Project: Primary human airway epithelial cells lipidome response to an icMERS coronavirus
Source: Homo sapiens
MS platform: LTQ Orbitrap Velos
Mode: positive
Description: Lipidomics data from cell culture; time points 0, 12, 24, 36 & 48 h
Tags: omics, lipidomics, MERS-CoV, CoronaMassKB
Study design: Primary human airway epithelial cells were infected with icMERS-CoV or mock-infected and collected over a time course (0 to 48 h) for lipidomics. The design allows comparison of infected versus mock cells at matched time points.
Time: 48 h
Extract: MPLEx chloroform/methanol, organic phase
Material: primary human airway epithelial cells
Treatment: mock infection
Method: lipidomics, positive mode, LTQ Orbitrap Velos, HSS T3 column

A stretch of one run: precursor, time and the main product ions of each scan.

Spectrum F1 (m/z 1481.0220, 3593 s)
Mass	height %
951.0145	18
794.7018	6
754.7605	100
728.7822	31
613.7794	7
587.7145	16
390.4221	23
365.3156	6
364.4323	14
339.4046	12

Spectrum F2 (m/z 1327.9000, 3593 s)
Mass	height %
665.5663	67
664.6533	100
663.5388	57
609.5519	22
608.5774	45
607.6215	16
552.3767	26
551.5322	24
496.3574	38
495.3884	16

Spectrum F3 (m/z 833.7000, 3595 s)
Mass	height %
815.7786	12
774.8854	3
664.5944	2
186.0792	9
185.0156	24
184.0449	100

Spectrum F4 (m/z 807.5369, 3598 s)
Mass	height %
789.6556	7
764.7346	16
758.4303	13
748.7074	16
666.6808	25
665.6561	18
664.6749	6
186.1756	7
185.1084	22
184.0892	100

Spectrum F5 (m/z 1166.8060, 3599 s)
Mass	height %
1149.0991	51
1091.0739	70
1004.8843	60
1003.2158	61
842.9443	34
682.7565	36
680.8842	100
604.8409	50
581.3365	41
483.3540	28

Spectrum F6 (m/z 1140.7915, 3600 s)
Mass	height %
1124.4117	11
1123.0082	17
1106.9856	17
1090.8407	13
1060.8126	37
979.0068	100
839.2139	35
816.7837	40
654.8291	46
630.4308	10

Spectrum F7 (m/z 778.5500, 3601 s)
Mass	height %
760.7334	41
735.6930	59
734.6646	100
663.6122	32
418.3349	37
392.3325	68
390.3747	93
389.3837	30
388.3027	24
387.3327	30

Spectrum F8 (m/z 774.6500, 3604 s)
Mass	height %
756.8124	12
755.7965	3
731.6421	3
634.3679	5
633.7051	100
632.7620	14
631.7633	8
185.0542	9
184.0659	75

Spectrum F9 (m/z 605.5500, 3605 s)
Mass	height %
587.7167	86
586.6790	72
575.7247	13
574.6736	9
531.5812	13
321.3489	11
267.2641	21
265.2779	100
264.2846	85
247.2646	15

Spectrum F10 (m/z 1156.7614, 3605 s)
Mass	height %
995.8728	19
994.8726	100

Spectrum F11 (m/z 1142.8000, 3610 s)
Mass	height %
1125.0449	31
1121.3182	13
1001.7130	13
980.9698	27
882.9792	11
816.6543	10
656.8420	100
654.8220	11
640.3853	11
638.8115	53

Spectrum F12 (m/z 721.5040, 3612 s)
Mass	height %
703.7188	10
702.8693	4
664.4724	4
663.6937	4
580.6703	21
579.9124	17
578.7891	4
325.3558	4
184.9852	7
184.0326	100

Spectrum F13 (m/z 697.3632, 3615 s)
Mass	height %
680.4078	55
679.7297	16
678.8091	4
340.0132	24
323.3250	100
305.3026	17

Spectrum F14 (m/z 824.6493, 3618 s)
Mass	height %
807.5608	2
806.6310	2
765.6477	13
683.7080	16
682.7180	2
641.7064	2
508.4637	2
184.7815	4
184.0413	100

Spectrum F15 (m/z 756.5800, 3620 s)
Mass	height %
738.6979	40
737.8955	5
615.6394	12
394.3342	7
393.3550	43
392.3655	51
391.3868	22
366.2832	51
365.3194	100
364.3178	79

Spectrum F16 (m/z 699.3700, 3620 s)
Mass	height %
682.2480	100
680.9489	12
342.1006	14
341.1393	8
340.1042	13
324.3929	35
323.3487	73
305.3276	8

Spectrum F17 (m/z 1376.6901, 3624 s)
Mass	height %
1030.2466	31
1011.3038	33
1009.8479	100

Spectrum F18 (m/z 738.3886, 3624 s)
Mass	height %
551.3235	6
495.2588	5
295.3184	16
294.3147	16
268.2899	12
267.2868	87
266.2834	100
264.2685	5
164.0079	5
120.9660	6

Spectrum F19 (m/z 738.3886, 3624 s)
Mass	height %
720.6989	15
695.6144	63
664.5649	11
663.5502	83
558.6864	20
482.4521	17
390.3847	10
294.3135	25
267.2578	100
266.2761	95

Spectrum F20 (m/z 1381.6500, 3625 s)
Mass	height %
1269.4163	22
1192.6377	15
1177.7961	18
1016.7385	23
1015.7433	100
1014.7579	21
959.5745	15
812.5662	15
196.1727	16
189.0340	15

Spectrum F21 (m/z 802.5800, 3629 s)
Mass	height %
759.5277	32
661.5510	14
639.5695	6
493.2678	7
412.2575	2
305.2832	2
184.0729	100
164.0079	21
145.9974	3
120.9659	9

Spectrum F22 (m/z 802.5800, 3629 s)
Mass	height %
760.6176	2
759.6582	100
679.7196	8
661.6991	13
511.3586	4
493.3722	2
412.3241	7
184.0621	15

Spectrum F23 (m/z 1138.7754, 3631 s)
Mass	height %
1121.5361	47
1120.9349	100
1109.3691	24
1095.9933	25
1082.8311	24
996.7533	33
874.9475	26
810.2325	43
652.8170	81
652.0799	34

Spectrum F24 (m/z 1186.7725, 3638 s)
Mass	height %
1025.9213	23
1024.9243	100

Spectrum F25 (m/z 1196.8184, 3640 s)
Mass	height %
1179.1385	28
1137.8412	19
1120.9716	33
1035.0944	100
1005.0293	14
862.9592	26
789.0648	13
710.8514	42
692.7494	21
634.8303	25

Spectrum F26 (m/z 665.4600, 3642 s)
Mass	height %
609.3945	14
553.3327	65
552.3293	28
497.2703	100
496.2672	74
495.2647	13
441.2089	12
440.2059	14
311.2924	4
309.2768	4

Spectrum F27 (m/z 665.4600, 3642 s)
Mass	height %
610.2484	5
609.5028	100
608.6466	36
607.6912	3
553.4375	13
552.4666	8

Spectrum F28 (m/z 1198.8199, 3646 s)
Mass	height %
1184.6960	35
1182.2238	31
1181.0033	57
1139.0620	21
1123.2369	21
1082.3307	22
1037.0045	100
1020.9456	30
711.7310	27
634.7930	27

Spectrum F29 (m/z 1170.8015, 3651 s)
Mass	height %
1153.1095	82
1009.0815	45
1008.3821	71
847.0149	68
788.4811	30
684.7981	100
683.7484	52
682.8877	27
666.5966	27
664.8817	27

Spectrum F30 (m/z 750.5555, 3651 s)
Mass	height %
732.7303	11
707.5927	70
663.6570	8
609.7323	8
412.3839	5
390.2979	26
361.3204	6
186.0912	7
185.0159	19
184.0539	100

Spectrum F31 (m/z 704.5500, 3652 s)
Mass	height %
686.6632	15
393.0918	7
392.3314	100
365.3337	4
364.3592	10
341.4026	2
313.3474	20

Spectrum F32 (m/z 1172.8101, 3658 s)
Mass	height %
1155.1760	41
1140.9945	9
1058.9441	9
1036.2740	9
1031.3785	9
1012.0051	46
1010.8646	100
920.7290	11
686.8436	46
668.9578	16

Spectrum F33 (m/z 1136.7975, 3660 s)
Mass	height %
1067.9557	45
1042.9087	39
974.9847	50
921.7039	47
812.9850	57
776.7010	36
650.8456	100
632.4964	50
574.3325	41
572.6609	36

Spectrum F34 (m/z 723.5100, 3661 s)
Mass	height %
706.4960	86
705.5973	100
704.7694	26
679.5934	21
664.5459	96
663.5923	43
625.7169	27
599.7126	27
579.6995	15
184.0176	15

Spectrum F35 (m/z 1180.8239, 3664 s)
Mass	height %
1164.2358	15
1163.0516	57
1018.9933	52
1017.9656	13
965.8151	15
792.4762	18
694.7821	100
676.7053	32
498.3536	13
480.4688	17

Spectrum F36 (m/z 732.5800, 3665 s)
Mass	height %
714.6608	42
713.6417	42
394.3105	23
393.3048	68
392.3199	51
368.3568	38
367.3481	27
366.2645	34
365.2910	100
364.2843	97

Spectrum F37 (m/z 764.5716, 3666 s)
Mass	height %
746.7697	18
721.6255	28
706.7144	10
665.5892	100
664.6569	30
663.5846	34
640.7478	26
623.7336	12
579.6302	25
184.0597	22

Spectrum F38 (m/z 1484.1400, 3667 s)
Mass	height %
1005.1501	9
981.0878	16
977.0378	13
754.7010	100
753.7648	16
752.7374	9
730.6190	51
613.7373	12
589.6476	10
392.3757	30

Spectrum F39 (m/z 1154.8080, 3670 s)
Mass	height %
1137.2123	36
1128.2113	16
992.9470	32
908.0560	15
853.1163	19
736.7648	15
668.8356	100
577.2931	19
498.5664	26
491.7537	15

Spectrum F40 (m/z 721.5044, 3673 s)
Mass	height %
703.9169	23
702.8621	8
663.6584	20
662.7443	7
580.7114	19
579.6923	14
565.6584	9
537.6543	11
371.1508	6
184.0399	100

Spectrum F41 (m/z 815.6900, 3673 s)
Mass	height %
797.7872	29
186.0634	8
185.0758	26
184.0899	100

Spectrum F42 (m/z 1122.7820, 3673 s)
Mass	height %
1105.3582	39
1063.7471	33
1033.7427	48
960.8427	100
959.9147	66
826.9819	31
674.5811	35
634.7329	49
618.6270	56
617.8362	31

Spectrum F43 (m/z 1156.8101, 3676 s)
Mass	height %
1139.3037	29
995.9253	76
994.9153	100
938.8094	22
914.0167	40
832.9202	15
777.8206	26
670.8408	64
669.6953	37
668.9723	23

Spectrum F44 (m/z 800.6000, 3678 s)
Mass	height %
660.3658	4
659.6886	100
658.7854	12
657.7632	7
184.0335	12

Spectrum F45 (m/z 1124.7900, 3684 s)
Mass	height %
1115.5822	16
1107.0684	52
1067.8066	13
1052.2404	16
1014.9795	15
692.1083	14
572.5285	13
523.5312	14
522.4749	100
441.2164	19

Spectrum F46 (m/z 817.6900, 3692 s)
Mass	height %
799.7532	27
632.6801	26
631.7841	3
185.0338	8
184.0203	100

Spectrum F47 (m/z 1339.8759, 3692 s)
Mass	height %
1329.5770	100
1322.3729	75
1199.3014	20
1037.1185	25
975.0323	26
896.6967	23
773.0950	20
762.5120	28
728.5229	25
587.7993	23

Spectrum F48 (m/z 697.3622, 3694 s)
Mass	height %
680.4568	32
679.7706	59
678.7872	100
661.8830	6
660.8303	11
340.0002	12
323.3470	50
312.3124	13
311.3409	43
305.3724	7

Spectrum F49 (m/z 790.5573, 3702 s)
Mass	height %
748.6356	15
607.5113	2
606.6461	100
605.7015	11
185.0911	2
184.0155	10

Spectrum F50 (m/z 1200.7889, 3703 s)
Mass	height %
1039.9397	23
1038.9290	100

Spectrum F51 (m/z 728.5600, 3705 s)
Mass	height %
710.7108	16
587.6873	4
392.3537	6
390.9942	6
390.3362	100
365.3633	8
364.3423	19
339.3557	23

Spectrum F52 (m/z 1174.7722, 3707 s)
Mass	height %
1013.9011	27
1012.9144	100

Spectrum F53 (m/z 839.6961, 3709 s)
Mass	height %
821.8033	31
792.6340	8
781.7833	3
780.7180	100
779.7637	9
762.7671	5
752.6678	3
656.7519	8
654.7529	4
184.0643	81

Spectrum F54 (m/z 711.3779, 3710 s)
Mass	height %
694.2731	69
692.9106	12
613.6725	5
612.6809	8
590.6959	5
577.7231	4
339.9644	22
337.3288	100
319.3019	22
311.2777	4

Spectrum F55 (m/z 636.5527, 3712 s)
Mass	height %
618.7122	28
618.6109	100
462.7043	27
362.7509	26
341.0134	37
313.2715	78
267.2661	40
184.0728	32
106.9065	27
95.0854	40

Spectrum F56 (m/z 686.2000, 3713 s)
Mass	height %
431.0855	49
361.0248	100
360.0277	57
359.0274	92
357.0665	58
355.0691	51
343.0148	41
225.0425	46
221.0838	49
149.0445	49

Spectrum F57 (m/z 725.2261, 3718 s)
Mass	height %
707.7159	29
706.7120	36
682.6753	48
681.6238	100
666.6986	29
627.6949	17
390.3281	12
365.3403	11
364.3015	48
361.3444	11

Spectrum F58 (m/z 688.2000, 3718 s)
Mass	height %
431.0852	26
363.0227	40
362.0255	36
361.0251	100
360.0277	36
359.0309	33
357.0666	52
343.0145	41
225.0428	26
149.0445	38

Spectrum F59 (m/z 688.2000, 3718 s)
Mass	height %
433.1457	78
432.1508	66
431.1577	100
430.1652	30
429.1754	18
358.1264	11
357.1182	20
356.1397	8
344.0482	8
343.0697	15

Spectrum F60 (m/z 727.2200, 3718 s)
Mass	height %
709.6407	20
708.6481	20
683.6631	9
667.6837	7
391.2971	6
390.2858	17
365.3146	23
364.2864	100
363.2908	28
337.3698	6
